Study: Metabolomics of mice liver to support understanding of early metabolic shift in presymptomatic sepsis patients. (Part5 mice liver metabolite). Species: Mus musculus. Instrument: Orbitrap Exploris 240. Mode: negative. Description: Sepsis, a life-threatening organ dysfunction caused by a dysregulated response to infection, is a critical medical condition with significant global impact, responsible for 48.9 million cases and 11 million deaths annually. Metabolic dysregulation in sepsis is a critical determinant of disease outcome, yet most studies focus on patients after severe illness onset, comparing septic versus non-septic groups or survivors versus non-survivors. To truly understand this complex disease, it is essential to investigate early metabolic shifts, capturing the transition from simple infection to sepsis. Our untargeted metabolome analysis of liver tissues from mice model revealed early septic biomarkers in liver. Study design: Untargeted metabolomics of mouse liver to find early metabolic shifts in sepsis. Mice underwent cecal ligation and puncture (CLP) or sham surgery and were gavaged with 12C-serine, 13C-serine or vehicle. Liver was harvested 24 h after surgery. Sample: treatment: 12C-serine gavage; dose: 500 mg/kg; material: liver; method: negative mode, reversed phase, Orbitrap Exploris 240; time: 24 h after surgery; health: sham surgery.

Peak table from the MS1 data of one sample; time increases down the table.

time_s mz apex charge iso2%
320 445.907 5.0e4 - -
320 346.162 4.4e4 - -
320 384.994 4.3e4 - -
320 380.967 4.1e4 - -
321 295.094 2.1e5 - -
321 309.109 1.9e5 - -
321 277.083 1.0e5 - -
321 290.118 4.9e4 - -
322 292.130 2.5e5 1 -
322 721.401 1.4e5 - -
323 183.848 1.8e5 - -
323 240.855 7.1e4 - -
323 312.095 6.7e4 - -
324 221.842 1.7e5 - -
324 292.167 1.7e5 - -
324 308.864 6.1e4 - -
324 297.827 4.7e4 - -
324 521.774 4.3e4 1 40
324 373.220 1.8e5 - -
324 378.134 4.8e4 - -
324 174.829 3.7e4 - -
325 229.874 2.8e5 - -
325 157.872 1.6e5 - -
325 255.822 9.6e4 - -
325 129.867 7.5e4 - -
325 172.830 7.4e4 - -
325 275.880 5.0e4 - -
325 242.852 4.4e4 - -
325 203.886 4.2e4 - -
325 404.846 3.9e4 - -
326 219.845 2.5e5 - -
326 288.989 1.4e5 - -
326 197.890 1.0e5 - -
326 278.960 1.0e5 - -
326 389.984 9.1e4 - -
326 400.013 8.1e4 - -
326 410.042 7.8e4 - -
326 314.937 7.6e4 - -
326 195.811 7.2e4 - -
326 265.851 6.9e4 - -
326 233.962 6.7e4 - -
326 304.908 6.5e4 - -
326 199.899 6.2e4 - -
326 74.025 5.3e4 - -
326 324.966 4.7e4 - -
326 268.932 4.7e4 - -
326 243.991 4.7e4 - -
326 484.789 4.1e4 - -
326 269.940 4.0e4 - -
327 233.096 1.5e5 - -
327 153.900 1.0e5 - -
327 182.897 9.8e4 - -
327 357.961 8.3e4 - -
327 321.985 6.4e4 - -
327 228.846 5.6e4 - -
327 359.958 5.0e4 - -
327 279.906 3.8e4 - -
327 163.847 1.2e5 - -
327 238.858 1.2e5 - -
327 219.863 9.0e4 - -
327 257.819 9.0e4 - -
327 187.873 6.7e4 - -
327 243.890 5.4e4 - -
327 199.805 4.5e4 - -
327 185.884 3.9e4 - -
327 283.856 3.8e4 - -
328 211.918 1.9e5 - -
328 209.834 9.2e4 - -
328 320.886 6.8e4 - -
328 203.906 6.7e4 - -
328 201.889 6.5e4 - -
328 163.929 5.9e4 - -
328 316.801 5.1e4 - -
328 258.146 4.3e4 - -
328 224.895 3.7e4 - -
329 205.840 2.8e5 - -
329 326.830 1.6e5 - -
329 307.856 1.4e5 - -
329 161.850 1.2e5 - -
329 167.928 1.1e5 - -
329 231.871 1.0e5 - -
329 197.808 9.3e4 - -
329 238.875 8.9e4 - -
329 148.879 7.0e4 - -
329 213.915 6.6e4 - -
329 123.878 4.7e4 - -
329 656.715 4.3e4 1 -
329 195.874 4.2e4 - -
329 165.844 3.9e4 - -
329 258.916 8.2e4 - -
329 207.919 6.2e4 - -
330 431.037 9.3e4 - -
330 158.908 5.8e4 - -
330 199.007 4.4e4 - -
331 272.125 2.5e5 - -
331 296.987 2.1e5 - -
331 385.032 1.8e5 - -
331 263.026 1.8e5 - -
331 217.119 1.8e5 - -
331 662.157 1.5e5 - -
